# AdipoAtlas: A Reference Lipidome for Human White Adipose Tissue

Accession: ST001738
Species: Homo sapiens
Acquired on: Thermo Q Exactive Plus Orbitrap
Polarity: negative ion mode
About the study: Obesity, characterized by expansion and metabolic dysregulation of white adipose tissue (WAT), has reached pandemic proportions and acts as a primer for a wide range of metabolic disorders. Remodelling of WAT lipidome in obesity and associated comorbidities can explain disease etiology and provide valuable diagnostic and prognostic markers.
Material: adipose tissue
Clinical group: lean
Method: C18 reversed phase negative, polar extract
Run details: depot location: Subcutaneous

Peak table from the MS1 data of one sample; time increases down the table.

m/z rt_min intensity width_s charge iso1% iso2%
288.936 7.43 1.1e5 6 - - -
718.416 7.43 4.5e4 8 1 51 -
388.306 7.44 3.8e4 10 - - -
339.232 7.47 3.7e4 9 - - -
462.299 7.47 3.7e4 15 - - -
365.236 7.51 3.5e4 9 - - -
583.256 7.52 5.8e4 8 - - -
356.924 7.52 5.7e4 69 - - -
447.909 7.55 4.3e4 107 - - -
344.280 7.55 4.2e4 8 - - -
216.937 7.56 5.6e4 118 - - -
178.977 7.56 7.8e5 58 - - -
372.901 7.56 1.6e5 298 1 8 -
644.851 7.56 7.8e4 76 - - -
462.879 7.56 7.2e4 115 - - -
712.838 7.56 4.1e4 54 - - -
514.893 7.57 3.0e5 108 - - -
288.936 7.57 1.1e5 64 1 19 -
650.868 7.57 9.0e4 64 - - -
243.953 7.57 5.3e4 77 - - -
552.367 7.57 4.3e4 20 - - -
440.888 7.59 2.0e5 116 - - -
492.898 7.59 5.6e4 109 - - -
438.874 7.59 4.0e4 105 - - -
576.863 7.60 1.2e5 80 1 14 -
226.963 7.60 8.4e4 209 - - -
515.896 7.61 3.6e4 46 - - -
504.864 7.62 9.1e4 105 - - -
299.259 7.63 4.7e4 11 - - -
498.847 7.63 3.5e4 73 - - -
158.975 7.73 8.3e5 2 - - -
297.243 7.73 5.7e4 11 - - -
361.181 7.73 4.0e4 7 - - -
356.129 7.75 8.1e4 10 - - -
527.286 7.76 5.0e4 10 1 37 -
227.201 7.79 3.4e4 15 - - -
284.924 7.83 3.9e4 111 - - -
588.836 7.86 4.0e4 46 - - -
327.233 7.88 5.1e5 9 1 26 3
395.220 7.88 3.9e4 10 - - -
